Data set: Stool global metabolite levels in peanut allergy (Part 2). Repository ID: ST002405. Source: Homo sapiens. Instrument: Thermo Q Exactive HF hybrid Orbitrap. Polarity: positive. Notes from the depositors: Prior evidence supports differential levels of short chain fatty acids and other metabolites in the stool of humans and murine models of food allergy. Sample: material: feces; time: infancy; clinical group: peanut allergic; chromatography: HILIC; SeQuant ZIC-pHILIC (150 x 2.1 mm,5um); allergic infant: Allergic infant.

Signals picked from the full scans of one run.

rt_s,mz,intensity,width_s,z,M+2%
247,234.0804,1.7e5,19,-,-
247,146.0816,1.5e5,18,-,-
247,72.0816,1.4e5,7,-,-
247,81.0535,1.4e5,5,-,-
248,175.1081,2.7e5,25,-,-
248,297.0867,1.8e5,17,-,-
248,354.2865,1.6e5,14,-,-
248,280.1749,1.5e5,9,-,-
248,118.0691,1.5e5,8,-,-
249,300.3413,6.6e5,21,-,-
249,180.0658,5.0e5,45,1,-
249,168.1517,3.9e5,13,1,-
249,144.9826,3.5e5,18,-,-
249,152.1284,1.5e5,15,-,-
249,118.0688,1.3e5,19,-,-
251,174.0223,3.7e5,33,-,-
251,218.1390,1.9e5,29,-,-
251,130.0867,1.9e5,20,-,-
251,277.1015,1.3e5,8,-,-
251,105.0428,1.2e5,33,-,-
251,273.0894,1.2e5,20,-,-
252,310.1140,1.8e5,17,-,-
252,120.0562,1.2e5,8,-,-
252,164.0933,1.1e5,6,-,-
253,433.2502,4.4e5,21,1,-
253,135.1019,2.6e5,15,-,-
253,213.1600,2.0e5,10,-,-
253,297.0867,2.0e5,46,-,-
253,142.1231,1.6e5,16,-,-
253,76.0763,1.5e5,20,-,-
253,169.0972,1.2e5,11,-,-
253,163.0622,1.2e5,8,-,-
253,140.0708,1.1e5,16,-,-
255,204.0873,3.4e5,27,-,-
255,196.1449,3.3e5,31,-,-
255,205.4378,2.8e5,25,-,-
255,206.8436,2.4e5,19,-,-
255,163.1330,2.3e5,30,-,-
255,411.1629,1.6e5,11,-,-
255,188.1396,1.5e5,19,-,-
255,419.2534,1.5e5,19,-,-
255,115.0870,1.4e5,12,-,-
255,83.0496,1.3e5,19,-,-
255,88.0221,1.2e5,15,-,-
255,211.1081,1.1e5,20,-,-
255,153.0287,1.0e5,9,-,-
256,169.1105,6.8e5,28,-,-
256,232.1350,5.2e5,28,-,-
256,298.0954,4.1e5,29,-,-
256,134.0816,3.7e5,18,-,-
256,133.0975,3.2e5,13,-,-
256,434.2881,3.2e5,26,1,-
256,101.0798,2.2e5,4,-,-
256,156.1387,1.7e5,15,-,-
256,214.0905,1.4e5,31,-,-
256,231.1383,1.4e5,21,-,-
256,105.0486,1.3e5,10,-,-
256,171.0765,1.2e5,9,-,-
256,102.0553,1.2e5,6,-,-
256,461.2669,1.0e5,7,-,-
258,334.2724,5.7e5,71,1,-
258,218.1394,1.6e5,25,-,-
258,206.7874,1.3e5,27,-,-
258,100.1127,1.2e5,8,-,-
258,231.1396,1.1e5,18,-,-
259,232.1359,4.1e5,21,-,-
259,139.0183,2.2e5,16,-,-
259,235.1278,2.0e5,15,-,-
259,208.1457,1.9e5,26,-,-
259,106.0323,1.1e5,11,-,-
260,266.1257,4.3e5,27,1,-
260,168.1536,4.1e5,13,-,-
260,168.0747,3.8e5,15,-,-
260,166.0325,2.6e5,13,-,-
260,116.0712,2.6e5,16,-,-
260,164.0935,1.8e5,11,-,-
260,150.1030,1.6e5,16,-,-
260,288.1931,1.4e5,18,-,-
261,245.0949,7.6e5,44,-,-
261,229.1249,5.3e5,27,-,-
261,133.0976,2.9e5,12,-,-
261,213.1600,1.9e5,13,-,-
261,102.0556,1.4e5,6,-,-
261,199.1085,1.3e5,15,-,-
261,261.0759,1.0e5,28,-,-
263,86.0606,2.4e5,12,-,-
263,419.2583,1.5e5,15,1,-
263,168.0772,1.2e5,8,-,-
263,230.1509,1.2e5,23,-,-
263,295.0414,1.1e5,12,-,-
264,298.0980,4.6e5,27,1,-
264,144.0659,4.4e5,39,-,-
264,229.1236,4.1e5,29,-,-
264,194.1038,3.2e5,17,-,-
264,434.2842,3.0e5,29,-,-
264,180.0869,2.7e5,27,-,-
264,247.1076,2.0e5,16,-,-
264,72.0815,1.8e5,6,-,-
264,96.0451,1.8e5,13,-,-
264,86.0970,1.7e5,27,-,-
264,193.0727,1.6e5,22,-,-
264,205.4935,1.5e5,28,-,-
264,206.0320,1.5e5,32,-,-
264,237.1243,1.3e5,16,-,-
264,194.0649,1.3e5,18,-,-
264,199.1075,1.2e5,22,-,-
265,266.1231,4.9e5,29,1,-
265,135.1020,2.3e5,25,-,-
265,74.0972,2.3e5,64,-,-
265,181.0973,1.8e5,28,-,-
265,172.0065,1.6e5,34,-,-
265,231.1344,1.4e5,13,-,-
265,310.1106,1.3e5,24,-,-
267,182.1291,1.1e5,19,-,-
268,139.0183,1.9e5,6,-,-
268,150.0554,1.6e5,24,-,-
268,131.0543,1.6e5,8,-,-
268,163.0603,1.4e5,13,-,-
268,160.1164,1.4e5,11,-,-
268,251.1356,1.2e5,18,-,-
268,247.1121,1.2e5,19,-,-
269,155.1010,6.5e5,4,-,-
269,106.0327,3.6e5,16,-,-
269,142.0867,2.9e5,16,-,-
269,300.3428,2.4e5,6,-,-
269,185.0424,2.1e5,11,-,-
269,152.1286,1.9e5,12,-,-
269,277.1228,1.6e5,16,-,-
269,328.1054,1.3e5,13,-,-
269,130.0869,1.2e5,7,-,-
269,100.1126,1.2e5,16,-,-
269,186.1128,1.1e5,9,-,-
269,248.1484,1.1e5,15,-,-
269,170.0813,1.1e5,7,-,-
270,204.1237,2.9e5,27,-,-
270,292.1750,1.2e5,17,-,-
270,169.0973,1.2e5,20,-,-
270,205.4402,1.1e5,9,-,-
272,154.1321,2.6e5,5,-,-
272,247.1093,2.1e5,15,-,-
272,318.2038,1.2e5,28,-,-
272,132.0790,1.0e5,15,-,-
273,172.1083,6.8e5,16,-,-
273,162.0915,1.8e5,15,-,-
273,139.0181,1.8e5,7,-,-
273,90.0556,1.4e5,23,-,-
273,278.1609,1.2e5,26,-,-
273,114.0552,1.1e5,16,-,-
275,243.0967,6.8e5,19,1,107
275,144.0658,5.6e5,25,1,12
275,72.0452,3.8e5,16,-,-
275,204.0873,3.7e5,19,-,-
275,116.0709,2.7e5,62,-,-
275,103.0396,2.1e5,19,-,-
275,264.1275,1.6e5,16,-,-
275,232.1543,1.4e5,11,-,-
275,117.0551,1.2e5,16,-,-
275,213.1598,1.1e5,8,-,-
275,302.1512,1.1e5,26,-,-
275,265.0787,1.1e5,20,-,-
275,233.1490,1.0e5,24,-,-
275,202.1195,1.0e5,16,-,-
276,150.0587,2.0e5,15,-,-
276,182.0815,2.0e5,9,-,-
276,262.0388,1.7e5,17,-,-
276,249.0914,1.6e5,12,-,-
276,287.1014,1.4e5,18,-,-
276,237.1221,1.4e5,22,-,-
276,153.6803,1.1e5,8,-,-
276,113.0714,1.1e5,13,-,-
276,142.0976,1.0e5,19,-,-
277,246.0968,7.7e5,7,-,-
277,243.0983,7.1e5,22,1,-
277,279.0654,3.0e5,24,-,-
277,155.0817,3.0e5,18,-,-
277,82.0529,1.5e5,5,-,-
277,72.0815,1.3e5,19,-,-
277,227.1753,1.3e5,19,-,-
277,202.1186,1.2e5,21,-,-
277,338.3435,1.1e5,8,-,-
277,130.9669,1.1e5,5,-,-
279,251.1373,1.2e5,25,-,-
279,159.0767,1.2e5,7,-,-
279,186.1126,1.0e5,8,-,-
280,142.0866,2.5e5,10,-,-
280,235.1198,2.0e5,28,-,-
280,489.2967,1.3e5,21,-,-
280,505.2966,1.2e5,18,-,-
280,234.1338,1.2e5,29,-,-
280,233.9159,1.1e5,8,-,-
281,161.1005,4.0e5,36,-,-
281,230.1587,4.0e5,9,-,-
281,513.3023,3.9e5,36,-,-
281,175.1164,3.6e5,15,-,-
281,279.0632,3.0e5,21,-,-
281,214.0523,2.7e5,17,-,-
281,154.0275,2.1e5,10,-,-
281,155.0819,2.1e5,8,-,-
281,180.0871,1.7e5,10,-,-
281,81.0535,1.4e5,13,-,-
281,145.0863,1.4e5,11,-,-
281,328.1083,1.4e5,22,-,-
281,277.1002,1.3e5,17,-,-
281,214.0914,1.2e5,7,-,-
283,191.0539,5.2e5,6,-,-
283,128.1074,4.2e5,21,-,-
283,96.0641,3.2e5,8,-,-
283,297.0892,2.5e5,30,-,-
283,135.1019,2.2e5,17,-,-
283,235.1179,1.9e5,19,-,-
283,157.0972,1.4e5,10,-,-
283,248.1498,1.2e5,20,-,-
283,231.0793,1.2e5,26,-,-
283,131.1183,1.1e5,10,-,-
283,292.6752,1.1e5,9,-,-
284,334.2752,5.4e5,70,-,-
284,139.0182,1.9e5,16,-,-
284,489.2996,1.8e5,28,-,-
284,90.0556,1.7e5,9,-,-
284,300.0880,1.5e5,24,-,-
284,181.1059,1.3e5,11,-,-
285,82.0529,5.5e5,10,-,-
285,190.1078,2.5e5,12,-,-
285,154.1264,2.2e5,25,-,-
285,154.0565,1.6e5,28,-,-
285,249.0892,1.6e5,22,-,-
285,152.1284,1.5e5,16,-,-
285,153.8345,1.5e5,19,-,-
285,487.2853,1.5e5,6,-,-
285,145.0864,1.4e5,6,-,-
287,153.0665,5.3e5,10,-,-
287,300.3424,4.3e5,12,-,-
287,154.1671,4.2e5,16,-,-
287,154.0754,3.8e5,29,-,-
287,154.5165,2.8e5,15,-,-
287,172.0972,2.8e5,31,-,-
287,162.0917,1.7e5,14,-,-
289,154.1170,6.1e5,27,-,-
289,299.0860,4.7e5,18,-,-
289,442.3182,4.2e5,51,-,-
289,312.0728,3.9e5,13,-,-
289,138.0553,3.8e5,14,-,-
289,86.0970,2.0e5,13,-,-
289,154.0222,1.8e5,14,-,-
289,154.1551,1.4e5,9,-,-
289,77.9397,1.4e5,16,-,-
289,153.9617,1.3e5,20,-,-
289,96.2230,1.2e5,9,-,-
289,154.6778,1.1e5,13,-,-
289,86.3609,1.0e5,22,-,-
290,228.0876,3.8e5,9,-,-
290,170.0924,2.3e5,17,-,-
290,307.1879,1.9e5,9,-,-
290,74.0972,1.7e5,8,-,-
292,299.0832,6.7e5,25,-,-
292,201.1603,5.7e5,15,-,-
292,81.0452,2.2e5,19,-,-
292,278.1584,1.8e5,15,-,-
292,197.0926,1.8e5,18,-,-
292,153.8351,1.7e5,16,-,-
292,90.0920,1.7e5,12,-,-
292,107.8803,1.3e5,7,-,-
292,86.3637,1.1e5,9,-,-
293,167.0931,6.1e5,24,-,-
293,442.3142,4.4e5,78,-,-
293,312.0761,3.1e5,19,-,-
294,154.5530,6.8e5,17,-,-
294,120.0660,3.6e5,22,-,-
294,154.5509,3.5e5,18,-,-
294,161.1006,3.4e5,14,-,-
294,128.1076,3.3e5,8,-,-
294,114.0554,2.3e5,9,-,-
294,292.1728,2.2e5,11,-,-
294,95.0442,1.7e5,18,-,-
294,107.8745,1.5e5,13,-,-
296,153.6460,5.5e5,9,3,-
296,161.0919,4.7e5,15,-,-
296,188.1478,2.1e5,23,-,-
296,226.0277,1.8e5,8,-,-
296,153.7826,1.7e5,18,-,-
296,154.6913,1.3e5,18,-,-
297,265.1101,6.1e5,22,-,-
297,511.2815,4.2e5,24,1,-
297,154.5165,3.9e5,6,-,-
297,155.1362,3.3e5,13,-,-
297,287.0916,2.9e5,28,-,-
297,204.1231,2.7e5,16,-,-
297,264.1250,2.2e5,33,-,-
297,154.1721,2.0e5,16,-,-
297,95.0779,1.9e5,10,-,-
297,443.3181,1.7e5,8,-,-
297,154.1383,1.6e5,11,-,-
297,86.3589,1.3e5,11,-,-
297,77.9373,1.2e5,9,-,-
298,228.0860,5.8e5,11,-,-
298,153.6803,3.7e5,27,-,-
298,172.0971,3.2e5,22,-,-
298,142.0865,2.6e5,16,-,-
298,177.0662,2.4e5,17,-,-
298,250.1273,2.3e5,31,-,-
298,154.0525,1.7e5,25,-,-
298,154.1478,1.7e5,26,-,-
298,121.7811,1.6e5,15,-,-
298,302.1511,1.3e5,20,-,-
300,148.0430,7.3e5,37,-,-
300,206.1392,6.8e5,11,-,-
300,127.0508,5.4e5,16,-,-
300,124.0874,3.3e5,22,-,-
300,204.0868,2.7e5,42,-,-
300,264.1276,2.2e5,29,-,-
300,201.1604,2.1e5,9,-,-
302,216.1427,2.0e5,14,-,-
302,487.2812,1.7e5,15,-,-
303,549.1884,3.8e5,24,1,-
303,155.1349,2.4e5,9,-,-
303,154.5169,2.2e5,10,-,-
303,372.1569,1.8e5,12,-,-
303,100.1127,1.3e5,8,-,-
303,115.0870,1.2e5,10,-,-
304,265.1121,5.2e5,30,-,-
304,506.2815,3.0e5,26,1,-
304,250.1298,3.0e5,34,-,-
304,97.0404,1.7e5,11,-,-
304,152.1286,1.4e5,13,-,-
304,304.1861,1.1e5,20,-,-
305,228.0872,7.2e5,11,-,-
305,549.1944,4.7e5,14,1,-
305,161.0923,4.5e5,11,-,-
305,394.1376,2.7e5,9,-,-
305,511.2864,2.7e5,20,-,-
305,204.1233,2.5e5,17,-,-
305,492.2579,2.4e5,14,-,-
305,163.1330,2.3e5,10,-,-
305,170.0928,2.1e5,15,-,-
305,176.0378,2.0e5,29,-,-
305,270.1463,1.8e5,23,-,-
305,213.0994,1.8e5,20,-,-
305,487.2868,1.8e5,14,-,-
305,478.2398,1.7e5,6,-,-
305,127.0394,1.2e5,11,-,-
305,298.1388,1.1e5,7,-,-
305,466.2399,1.1e5,7,-,-
307,247.0997,6.6e5,32,-,-
307,148.0972,5.4e5,12,-,-
307,156.0655,3.5e5,19,-,-
307,171.1497,2.8e5,20,-,-
307,118.0868,2.3e5,12,-,-
307,100.0764,2.3e5,11,-,-
307,177.0666,2.1e5,6,-,-
307,168.0771,1.9e5,6,-,-
307,145.0976,1.8e5,17,-,-
307,222.0773,1.8e5,18,1,-
307,226.0292,1.7e5,11,-,-
307,371.1911,1.7e5,38,-,-
307,115.0872,1.4e5,14,-,-
307,408.3112,1.3e5,7,-,-
307,210.0767,1.1e5,30,-,-
307,176.0922,1.0e5,27,-,-
308,318.1466,3.7e5,22,1,-
308,300.3428,2.9e5,11,-,-
308,124.0645,2.2e5,6,-,-
308,302.1488,1.5e5,21,-,-
308,84.0451,1.4e5,16,-,-
308,155.0820,1.3e5,35,-,-
308,86.0608,1.3e5,10,-,-
310,222.0763,2.9e5,14,1,-
310,506.2759,2.7e5,45,-,-
310,132.1024,2.5e5,14,-,-
310,130.0868,2.1e5,23,-,-
310,139.0506,1.9e5,10,-,-
310,270.1436,1.8e5,26,-,-
310,161.1006,1.7e5,18,-,-
310,306.2444,1.5e5,5,-,-
310,354.2837,1.5e5,25,-,-
310,195.1241,1.3e5,18,-,-
310,281.1511,1.0e5,14,-,-
311,318.1434,3.5e5,20,1,-
311,292.1756,2.9e5,16,-,-
311,492.2523,2.1e5,22,-,-
311,279.0997,2.0e5,37,-,-
311,118.0867,1.8e5,15,-,-
311,188.0914,1.4e5,33,-,-
311,143.0820,1.3e5,7,-,-
311,86.0969,1.1e5,13,-,-
311,272.1253,1.0e5,11,-,-
313,124.0647,6.0e5,5,1,-
313,301.1170,2.5e5,22,1,-
313,292.1733,2.4e5,23,-,-
313,172.0974,1.8e5,12,-,-
313,96.0451,1.2e5,17,-,-
314,124.0145,6.3e5,11,-,-
314,148.0974,2.8e5,9,-,-
314,301.1196,2.1e5,21,1,-
314,263.1042,1.3e5,15,-,-
315,173.1290,1.5e5,17,-,-
315,306.2411,1.1e5,30,-,-
317,102.0919,7.4e5,20,-,-
317,136.0622,2.8e5,9,-,-
317,206.1395,2.3e5,21,-,-
317,187.1448,2.2e5,8,-,-
